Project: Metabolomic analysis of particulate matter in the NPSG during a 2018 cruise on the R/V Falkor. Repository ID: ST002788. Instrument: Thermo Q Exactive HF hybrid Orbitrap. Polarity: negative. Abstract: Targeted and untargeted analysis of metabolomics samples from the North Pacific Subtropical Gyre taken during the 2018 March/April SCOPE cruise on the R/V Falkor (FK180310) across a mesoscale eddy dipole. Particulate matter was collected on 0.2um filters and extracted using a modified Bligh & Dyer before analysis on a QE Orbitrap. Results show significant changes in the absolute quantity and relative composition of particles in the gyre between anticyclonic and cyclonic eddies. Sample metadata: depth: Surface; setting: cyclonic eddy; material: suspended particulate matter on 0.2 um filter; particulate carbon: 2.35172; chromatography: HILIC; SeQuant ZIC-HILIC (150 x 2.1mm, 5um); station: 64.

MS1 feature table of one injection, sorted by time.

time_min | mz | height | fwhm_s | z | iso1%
15.52 | 87.044 | 2.2e5 | 50 | - | -
15.54 | 61.017 | 4.4e5 | 12 | - | -
15.54 | 61.036 | 2.5e5 | 25 | - | -
15.57 | 82.029 | 6.5e5 | 5 | - | -
15.57 | 61.027 | 2.6e5 | 26 | - | -
15.57 | 161.046 | 2.3e5 | 17 | - | -
15.57 | 161.081 | 2.1e5 | 45 | - | -
15.57 | 198.078 | 1.6e5 | 15 | - | -
15.57 | 61.009 | 1.6e5 | 37 | - | -
15.57 | 346.872 | 1.1e5 | 21 | - | -
15.57 | 183.067 | 9.4e4 | 5 | - | -
15.57 | 120.019 | 6.9e4 | 5 | - | -
15.59 | 98.965 | 1.8e5 | 25 | - | -
15.59 | 129.091 | 1.2e5 | 53 | - | -
15.59 | 101.023 | 1.1e5 | 19 | - | -
15.59 | 87.019 | 1.0e5 | 16 | - | -
15.63 | 166.054 | 1.0e5 | 24 | - | -
15.68 | 122.035 | 6.1e5 | 12 | - | -
15.68 | 99.019 | 2.5e5 | 25 | - | -
15.68 | 96.056 | 2.0e5 | 13 | - | -
15.68 | 60.957 | 1.9e5 | 5 | - | -
15.68 | 166.061 | 1.9e5 | 25 | - | -
15.68 | 80.011 | 1.7e5 | 37 | - | -
15.68 | 198.956 | 9.5e4 | 13 | - | -
15.68 | 256.947 | 9.2e4 | 6 | - | -
15.68 | 219.088 | 7.6e4 | 8 | - | -
15.68 | 135.982 | 7.0e4 | 4 | - | -
15.71 | 60.967 | 4.9e5 | 14 | - | -
15.71 | 216.089 | 1.1e5 | 8 | - | -
15.71 | 191.093 | 8.8e4 | 8 | - | -
15.72 | 113.035 | 1.4e5 | 12 | - | -
15.74 | 128.034 | 7.7e4 | 15 | - | -
15.75 | 65.997 | 4.1e5 | 5 | - | -
15.75 | 111.055 | 3.3e5 | 17 | - | -
15.75 | 164.046 | 1.9e5 | 13 | - | -
15.75 | 92.959 | 1.7e5 | 24 | - | -
15.75 | 135.055 | 1.3e5 | 8 | - | -
15.75 | 171.138 | 9.8e4 | 15 | - | -
15.77 | 139.050 | 1.2e5 | 6 | - | -
15.78 | 118.040 | 4.3e5 | 12 | - | -
15.78 | 90.009 | 2.8e5 | 11 | - | -
15.78 | 134.894 | 2.1e5 | 16 | - | -
15.78 | 129.018 | 1.2e5 | 57 | - | -
15.78 | 118.926 | 9.8e4 | 9 | - | -
15.80 | 117.928 | 4.5e5 | 26 | - | -
15.80 | 98.966 | 2.2e5 | 14 | - | -
15.80 | 61.010 | 1.6e5 | 31 | - | -
15.81 | 95.024 | 5.0e5 | 15 | - | -
15.81 | 69.008 | 2.5e5 | 9 | - | -
15.81 | 61.027 | 2.3e5 | 32 | - | -
15.81 | 99.925 | 1.8e5 | 33 | - | -
15.81 | 96.008 | 1.7e5 | 21 | - | -
15.81 | 123.019 | 1.5e5 | 10 | - | -
15.81 | 94.913 | 1.4e5 | 13 | - | -
15.81 | 191.056 | 1.1e5 | 10 | - | -
15.81 | 143.915 | 9.4e4 | 10 | - | -
15.83 | 194.905 | 4.7e5 | 17 | - | -
15.84 | 174.941 | 1.3e5 | 17 | - | -
15.84 | 213.073 | 1.3e5 | 26 | - | -
15.84 | 209.009 | 1.1e5 | 21 | - | -
15.86 | 60.982 | 6.5e5 | 6 | - | -
15.86 | 289.130 | 7.7e4 | 7 | - | -
15.87 | 60.974 | 1.6e5 | 19 | - | -
15.87 | 61.028 | 1.6e5 | 8 | - | -
15.87 | 61.009 | 1.3e5 | 15 | - | -
15.89 | 98.965 | 1.5e5 | 6 | - | -
15.90 | 114.935 | 2.5e5 | 37 | - | -
15.94 | 134.960 | 1.2e5 | 43 | - | -
15.94 | 213.149 | 1.1e5 | 11 | - | -
15.95 | 227.344 | 2.0e5 | 27 | - | -
15.97 | 98.966 | 1.5e5 | 10 | - | -
15.98 | 135.982 | 1.1e5 | 16 | - | -
15.98 | 166.054 | 1.1e5 | 10 | - | -
16.01 | 122.035 | 6.7e5 | 4 | - | -
16.01 | 66.009 | 5.8e5 | 3 | - | -
16.01 | 82.040 | 4.9e5 | 8 | - | -
16.01 | 108.019 | 4.8e5 | 4 | - | -
16.01 | 175.062 | 4.7e5 | 6 | - | -
16.01 | 65.997 | 4.6e5 | 4 | - | -
16.01 | 137.035 | 3.3e5 | 5 | - | -
16.01 | 111.019 | 3.2e5 | 8 | - | -
16.01 | 138.066 | 3.2e5 | 17 | - | -
16.01 | 97.040 | 2.9e5 | 4 | - | -
16.01 | 140.045 | 2.7e5 | 6 | - | -
16.01 | 146.035 | 2.6e5 | 5 | - | -
16.01 | 114.019 | 2.2e5 | 16 | - | -
16.01 | 166.061 | 2.1e5 | 18 | - | -
16.01 | 69.008 | 2.0e5 | 5 | - | -
16.01 | 123.019 | 1.9e5 | 5 | - | -
16.01 | 152.046 | 1.8e5 | 8 | - | -
16.01 | 100.039 | 1.5e5 | 72 | - | -
16.01 | 165.077 | 1.4e5 | 13 | - | -
16.01 | 219.088 | 1.2e5 | 11 | - | -
16.04 | 60.974 | 1.7e5 | 18 | - | -
16.04 | 61.005 | 1.4e5 | 6 | - | -
16.04 | 97.065 | 7.1e4 | 4 | - | -
16.06 | 61.017 | 2.5e5 | 6 | - | -
16.06 | 125.899 | 1.4e5 | 73 | - | -
16.07 | 61.115 | 6.6e5 | 7 | - | -
16.07 | 60.870 | 6.2e5 | 9 | - | -
16.07 | 256.947 | 1.0e5 | 16 | - | -
16.09 | 165.019 | 8.0e4 | 9 | - | -
16.12 | 163.062 | 6.1e5 | 6 | - | -
16.12 | 171.067 | 5.3e5 | 4 | - | -
16.12 | 157.051 | 5.3e5 | 6 | - | -
16.12 | 133.051 | 5.2e5 | 5 | - | -
16.12 | 159.067 | 5.2e5 | 4 | - | -
16.12 | 150.066 | 5.2e5 | 4 | - | -
16.12 | 123.055 | 5.1e5 | 4 | - | -
16.12 | 95.024 | 4.9e5 | 6 | - | -
16.12 | 107.024 | 4.9e5 | 6 | - | -
16.12 | 66.009 | 4.8e5 | 5 | - | -
16.12 | 175.062 | 4.6e5 | 4 | - | -
16.12 | 189.078 | 4.5e5 | 5 | - | -
16.12 | 162.067 | 4.4e5 | 5 | - | -
16.12 | 147.067 | 4.3e5 | 4 | - | -
16.12 | 90.009 | 4.0e5 | 4 | - | -
16.12 | 186.078 | 4.0e5 | 4 | - | -
16.12 | 121.040 | 3.9e5 | 5 | - | -
16.12 | 149.046 | 3.7e5 | 4 | - | -
16.12 | 124.051 | 3.5e5 | 6 | - | -
16.12 | 93.008 | 3.3e5 | 7 | - | -
16.12 | 198.078 | 3.0e5 | 5 | - | -
16.12 | 133.040 | 3.0e5 | 4 | - | -
16.12 | 187.062 | 2.9e5 | 5 | - | -
16.12 | 161.046 | 2.7e5 | 4 | - | -
16.12 | 144.056 | 2.6e5 | 14 | - | -
16.12 | 177.077 | 2.6e5 | 9 | - | -
16.12 | 116.024 | 2.5e5 | 4 | - | -
16.12 | 190.073 | 2.4e5 | 6 | - | -
16.12 | 160.051 | 2.4e5 | 8 | - | -
16.12 | 119.024 | 2.4e5 | 6 | - | -
16.12 | 201.078 | 2.3e5 | 5 | - | -
16.12 | 202.073 | 2.3e5 | 5 | - | -
16.12 | 152.046 | 1.9e5 | 6 | - | -
16.12 | 216.089 | 1.9e5 | 5 | - | -
16.12 | 89.013 | 1.9e5 | 5 | - | -
16.12 | 123.019 | 1.8e5 | 5 | - | -
16.12 | 173.082 | 1.8e5 | 17 | - | -
16.12 | 94.029 | 1.7e5 | 14 | - | -
16.12 | 164.046 | 1.7e5 | 21 | - | -
16.12 | 108.056 | 1.7e5 | 17 | - | -
16.12 | 160.062 | 1.6e5 | 9 | - | -
16.12 | 249.970 | 1.4e5 | 34 | - | -
16.12 | 139.050 | 1.4e5 | 9 | - | -
16.12 | 185.082 | 1.3e5 | 26 | - | -
16.12 | 133.059 | 1.2e5 | 16 | - | -
16.12 | 89.023 | 1.1e5 | 35 | - | -
16.12 | 157.015 | 1.0e5 | 10 | - | -
16.12 | 289.130 | 9.6e4 | 19 | - | -
16.12 | 118.926 | 8.5e4 | 8 | - | -
16.13 | 98.024 | 3.7e5 | 5 | - | -
16.13 | 110.035 | 3.5e5 | 8 | - | -
16.13 | 125.035 | 3.2e5 | 6 | - | -
16.13 | 69.008 | 1.8e5 | 10 | - | -
16.13 | 96.056 | 1.7e5 | 10 | - | -
16.13 | 134.071 | 1.6e5 | 14 | - | -
16.13 | 138.030 | 1.6e5 | 11 | - | -
16.13 | 96.008 | 1.3e5 | 10 | - | -
16.13 | 191.056 | 1.3e5 | 15 | - | -
16.15 | 117.928 | 2.5e5 | 10 | - | -
16.15 | 215.092 | 1.4e5 | 18 | - | -
16.16 | 256.947 | 1.3e5 | 5 | - | -
16.18 | 259.119 | 9.0e4 | 14 | - | -
16.19 | 135.982 | 9.2e4 | 9 | - | -
16.19 | 96.976 | 6.9e4 | 7 | - | -
16.21 | 141.965 | 9.9e4 | 9 | - | -
16.21 | 142.962 | 8.6e4 | 15 | - | -
16.22 | 61.017 | 6.5e5 | 5 | - | -
16.22 | 60.967 | 5.2e5 | 9 | - | -
16.22 | 149.962 | 1.5e5 | 20 | - | -
16.27 | 61.009 | 1.3e5 | 12 | - | -
16.27 | 97.065 | 8.9e4 | 13 | - | -
16.33 | 101.023 | 1.1e5 | 19 | - | -
16.35 | 60.870 | 4.9e5 | 8 | - | -
16.35 | 136.939 | 4.1e5 | 10 | - | -
16.35 | 61.027 | 2.4e5 | 26 | - | -
16.35 | 60.974 | 1.4e5 | 15 | - | -
16.35 | 259.119 | 1.1e5 | 17 | - | -
16.36 | 227.346 | 1.1e5 | 13 | - | -
16.36 | 89.023 | 1.1e5 | 11 | - | -
16.38 | 130.040 | 4.5e5 | 4 | - | -
16.38 | 147.067 | 2.4e5 | 13 | - | -
16.38 | 94.913 | 2.0e5 | 26 | - | -
16.38 | 98.966 | 1.5e5 | 20 | - | -
16.38 | 94.004 | 1.4e5 | 4 | - | -
16.38 | 89.013 | 1.4e5 | 7 | - | -
16.38 | 152.046 | 1.4e5 | 7 | - | -
16.38 | 133.059 | 1.3e5 | 11 | - | -
16.38 | 119.024 | 1.2e5 | 12 | - | -
16.38 | 277.130 | 1.1e5 | 36 | - | -
16.39 | 66.009 | 3.5e5 | 9 | - | -
16.39 | 227.344 | 1.7e5 | 30 | - | -
16.39 | 96.911 | 1.6e5 | 26 | - | -
16.39 | 216.089 | 1.2e5 | 5 | - | -
16.41 | 219.087 | 7.6e4 | 9 | - | -
16.42 | 157.015 | 1.0e5 | 9 | - | -
16.44 | 93.033 | 2.3e5 | 29 | - | -
16.44 | 191.975 | 2.2e5 | 93 | - | -
16.44 | 96.056 | 1.7e5 | 13 | - | -
16.44 | 61.017 | 1.6e5 | 6 | - | -
16.44 | 135.055 | 1.4e5 | 5 | - | -
16.44 | 116.024 | 1.1e5 | 8 | - | -
16.45 | 60.870 | 6.0e5 | 9 | - | -
16.45 | 61.002 | 5.3e5 | 9 | - | -
16.48 | 136.939 | 4.3e5 | 29 | - | -
16.48 | 61.009 | 1.7e5 | 13 | - | -
16.51 | 136.076 | 8.7e4 | 6 | - | -
16.53 | 89.023 | 1.2e5 | 9 | - | -
16.53 | 101.023 | 1.2e5 | 7 | - | -
16.53 | 213.149 | 1.1e5 | 24 | - | -
16.54 | 174.940 | 1.5e5 | 68 | - | -
16.56 | 125.899 | 8.4e4 | 6 | - | -
16.57 | 215.092 | 1.0e5 | 26 | - | -
16.59 | 80.011 | 1.4e5 | 41 | - | -
16.59 | 213.084 | 1.4e5 | 24 | - | -
16.59 | 129.091 | 1.2e5 | 47 | - | -
16.60 | 61.027 | 2.5e5 | 6 | - | -
16.63 | 94.029 | 8.8e4 | 5 | - | -
16.65 | 339.904 | 1.6e5 | 50 | - | -
16.65 | 174.107 | 1.2e5 | 21 | - | -
16.65 | 203.093 | 1.0e5 | 17 | - | -
16.65 | 96.056 | 9.2e4 | 11 | - | -
16.65 | 110.043 | 7.1e4 | 8 | - | -
16.67 | 60.957 | 3.1e5 | 28 | - | -
16.67 | 96.911 | 1.2e5 | 5 | - | -
16.67 | 201.077 | 1.2e5 | 13 | - | -
16.68 | 60.967 | 5.3e5 | 8 | - | -
16.68 | 61.017 | 4.7e5 | 5 | - | -
16.68 | 119.024 | 2.5e5 | 5 | - | -
16.68 | 146.071 | 1.5e5 | 9 | - | -
16.68 | 108.056 | 9.8e4 | 5 | - | -
16.68 | 194.930 | 9.1e4 | 7 | - | -
16.70 | 131.082 | 3.2e5 | 37 | - | -
16.70 | 165.077 | 1.0e5 | 5 | - | -
16.70 | 100.039 | 9.6e4 | 20 | - | -
16.71 | 85.028 | 1.2e5 | 20 | - | -
16.71 | 101.023 | 1.2e5 | 16 | - | -
16.71 | 289.129 | 9.7e4 | 10 | - | -
16.71 | 103.039 | 8.0e4 | 9 | - | -
16.73 | 125.899 | 8.2e4 | 12 | - | -
16.74 | 61.001 | 6.7e5 | 4 | - | -
16.74 | 60.870 | 4.2e5 | 10 | - | -
16.74 | 64.000 | 1.4e5 | 15 | - | -
16.74 | 60.974 | 1.4e5 | 6 | - | -
16.74 | 166.061 | 1.2e5 | 19 | - | -
16.74 | 166.054 | 9.4e4 | 5 | - | -
16.77 | 114.935 | 2.7e5 | 41 | - | -
16.77 | 61.027 | 2.2e5 | 11 | - | -
16.77 | 69.008 | 1.9e5 | 15 | - | -
16.77 | 143.070 | 1.2e5 | 124 | - | -
16.77 | 259.119 | 9.1e4 | 14 | - | -
16.79 | 129.018 | 1.1e5 | 11 | - | -
16.79 | 97.065 | 9.6e4 | 23 | - | -
16.83 | 60.957 | 2.5e5 | 28 | - | -
16.83 | 60.974 | 2.0e5 | 15 | - | -
16.83 | 60.978 | 1.1e5 | 5 | - | -
16.85 | 95.979 | 8.1e4 | 5 | - | -
16.86 | 227.341 | 1.8e5 | 25 | - | -
16.86 | 61.011 | 1.3e5 | 6 | - | -
16.86 | 134.960 | 1.2e5 | 36 | - | -
16.88 | 219.175 | 3.5e5 | 239 | - | -
16.88 | 108.019 | 2.4e5 | 16 | - | -
16.88 | 89.023 | 1.2e5 | 36 | - | -
16.88 | 256.947 | 1.1e5 | 32 | - | -
16.91 | 249.970 | 1.5e5 | 16 | - | -
16.91 | 92.959 | 1.2e5 | 40 | - | -
16.91 | 243.124 | 1.1e5 | 15 | - | -
16.91 | 216.089 | 9.8e4 | 7 | - | -
16.91 | 164.082 | 7.0e4 | 7 | - | -
16.92 | 134.071 | 1.1e5 | 11 | - | -
16.92 | 67.029 | 1.0e5 | 8 | - | -
16.94 | 60.870 | 5.5e5 | 12 | - | -
16.95 | 164.046 | 1.5e5 | 24 | - | -
16.95 | 61.009 | 1.5e5 | 36 | - | -
16.95 | 213.073 | 8.6e4 | 9 | - | -
16.97 | 66.009 | 4.3e5 | 7 | - | -
16.97 | 140.046 | 1.5e5 | 10 | - | -
16.97 | 135.055 | 1.3e5 | 29 | - | -
16.97 | 100.039 | 1.3e5 | 7 | - | -
16.97 | 213.149 | 1.2e5 | 12 | - | -
16.97 | 151.051 | 1.2e5 | 8 | - | -
16.97 | 110.043 | 1.1e5 | 7 | - | -
17.00 | 61.036 | 1.9e5 | 38 | - | -
17.00 | 142.962 | 1.3e5 | 13 | - | -
17.00 | 141.965 | 9.1e4 | 5 | - | -
17.01 | 116.933 | 1.4e5 | 7 | - | -
17.01 | 95.979 | 1.3e5 | 19 | - | -
17.01 | 171.138 | 1.0e5 | 5 | - | -
17.03 | 130.040 | 4.3e5 | 19 | - | -
17.03 | 94.963 | 1.4e5 | 81 | - | -
17.03 | 160.978 | 9.2e4 | 16 | - | -
17.04 | 61.027 | 2.4e5 | 20 | - | -
17.04 | 89.013 | 1.2e5 | 16 | - | -
17.04 | 135.982 | 1.1e5 | 11 | - | -
17.06 | 85.028 | 1.1e5 | 9 | - | -
17.08 | 192.972 | 2.1e5 | 28 | - | -
17.08 | 90.009 | 2.0e5 | 30 | - | -
17.11 | 60.870 | 6.0e5 | 8 | - | -
17.11 | 105.959 | 1.5e5 | 50 | - | -
17.11 | 117.018 | 9.7e4 | 4 | - | -
17.12 | 152.046 | 2.3e5 | 22 | - | -
17.12 | 227.345 | 1.4e5 | 8 | - | -
17.17 | 125.035 | 3.3e5 | 16 | - | -
17.17 | 139.050 | 1.6e5 | 10 | - | -
17.17 | 173.082 | 1.5e5 | 9 | - | -
17.17 | 110.043 | 1.5e5 | 19 | - | -
17.17 | 96.008 | 1.4e5 | 36 | - | -
17.17 | 96.056 | 1.2e5 | 17 | - | -
17.17 | 277.130 | 1.1e5 | 23 | - | -
17.17 | 127.050 | 1.1e5 | 7 | - | -
17.18 | 134.035 | 6.0e5 | 18 | - | -
17.18 | 122.035 | 5.6e5 | 16 | - | -
17.18 | 175.062 | 4.2e5 | 14 | - | -
17.18 | 124.051 | 3.6e5 | 20 | - | -
17.18 | 98.024 | 3.4e5 | 17 | - | -
17.18 | 111.019 | 2.5e5 | 25 | - | -
17.18 | 189.078 | 2.4e5 | 18 | - | -
17.18 | 198.078 | 2.3e5 | 6 | - | -
17.18 | 94.913 | 2.0e5 | 14 | - | -
17.18 | 178.062 | 1.9e5 | 12 | - | -
17.18 | 190.073 | 1.8e5 | 24 | - | -
17.18 | 150.030 | 1.7e5 | 20 | - | -
17.18 | 216.089 | 1.6e5 | 8 | - | -
17.18 | 201.077 | 1.6e5 | 28 | - | -
17.18 | 146.071 | 1.6e5 | 48 | - | -
17.18 | 113.035 | 1.5e5 | 16 | - | -
17.18 | 138.030 | 1.0e5 | 6 | - | -
17.18 | 97.065 | 7.1e4 | 8 | - | -
17.20 | 125.899 | 9.3e4 | 14 | - | -
17.21 | 206.952 | 3.0e5 | 98 | - | -
17.21 | 61.009 | 1.9e5 | 26 | - | -
17.21 | 259.119 | 1.2e5 | 12 | - | -
17.23 | 60.978 | 1.3e5 | 22 | - | -
17.24 | 190.918 | 1.1e5 | 10 | - | -
17.24 | 129.018 | 8.4e4 | 16 | - | -
17.26 | 190.974 | 5.3e5 | 268 | - | -
17.26 | 96.911 | 1.8e5 | 19 | - | -
17.26 | 114.019 | 1.7e5 | 47 | - | -
17.27 | 84.008 | 1.5e5 | 16 | - | -
17.27 | 134.960 | 1.3e5 | 16 | - | -
17.27 | 135.982 | 1.0e5 | 22 | - | -
17.30 | 82.040 | 3.6e5 | 13 | - | -
17.30 | 94.963 | 1.1e5 | 11 | - | -
17.32 | 107.024 | 6.0e5 | 6 | - | -
17.32 | 66.009 | 5.5e5 | 6 | - | -
17.32 | 81.045 | 5.3e5 | 16 | - | -
17.32 | 95.024 | 3.8e5 | 16 | - | -
17.32 | 108.019 | 3.6e5 | 6 | - | -
17.32 | 138.066 | 3.2e5 | 6 | - | -
17.32 | 164.046 | 1.7e5 | 12 | - | -
17.32 | 100.039 | 1.7e5 | 26 | - | -
17.32 | 60.974 | 1.6e5 | 21 | - | -
17.32 | 140.046 | 1.3e5 | 14 | - | -
17.32 | 113.035 | 1.3e5 | 21 | - | -
17.32 | 94.029 | 1.2e5 | 6 | - | -
17.32 | 108.056 | 1.2e5 | 26 | - | -
17.32 | 134.071 | 1.2e5 | 14 | - | -
17.33 | 120.056 | 4.7e5 | 39 | - | -
17.33 | 249.970 | 1.2e5 | 26 | - | -
17.33 | 117.018 | 9.3e4 | 23 | - | -
17.35 | 61.036 | 2.4e5 | 6 | - | -
17.35 | 89.023 | 1.6e5 | 29 | - | -
17.35 | 174.067 | 1.3e5 | 8 | - | -
17.36 | 96.976 | 9.7e4 | 15 | - | -
17.38 | 116.933 | 1.1e5 | 17 | - | -
17.39 | 60.870 | 5.9e5 | 10 | - | -
17.39 | 60.974 | 1.8e5 | 14 | - | -
17.39 | 95.979 | 1.1e5 | 4 | - | -
17.39 | 219.088 | 7.7e4 | 6 | - | -
17.44 | 150.959 | 1.7e5 | 133 | - | -
17.44 | 84.008 | 1.3e5 | 8 | - | -
17.44 | 118.941 | 1.2e5 | 22 | - | -
17.44 | 128.034 | 1.1e5 | 11 | - | -
17.44 | 164.082 | 1.1e5 | 23 | - | -
17.44 | 238.892 | 1.1e5 | 16 | - | -
17.44 | 213.089 | 1.0e5 | 7 | - | -
17.46 | 61.027 | 2.5e5 | 21 | - | -
17.46 | 119.024 | 1.9e5 | 25 | - | -
17.46 | 147.030 | 8.0e4 | 10 | - | -
17.47 | 65.013 | 2.2e5 | 6 | - | -
17.47 | 120.019 | 1.2e5 | 8 | - | -
17.49 | 92.959 | 8.9e4 | 13 | - | -
17.50 | 61.009 | 1.6e5 | 19 | - | -
17.50 | 191.057 | 8.2e4 | 11 | - | -
17.52 | 123.019 | 1.3e5 | 13 | - | -
17.52 | 96.056 | 1.3e5 | 6 | - | -
17.53 | 146.035 | 2.0e5 | 15 | - | -
17.53 | 129.018 | 8.4e4 | 13 | - | -
17.55 | 60.870 | 4.6e5 | 9 | - | -
17.55 | 101.023 | 1.1e5 | 36 | - | -
17.56 | 143.070 | 1.1e5 | 13 | - | -
17.58 | 60.967 | 4.9e5 | 16 | - | -
17.58 | 61.036 | 1.8e5 | 26 | - | -
17.58 | 219.088 | 1.2e5 | 6 | - | -
17.58 | 80.011 | 1.1e5 | 5 | - | -
17.58 | 179.057 | 9.6e4 | 7 | - | -
17.61 | 164.046 | 1.7e5 | 11 | - | -
17.61 | 133.059 | 1.2e5 | 18 | - | -
17.64 | 61.009 | 1.2e5 | 25 | - | -
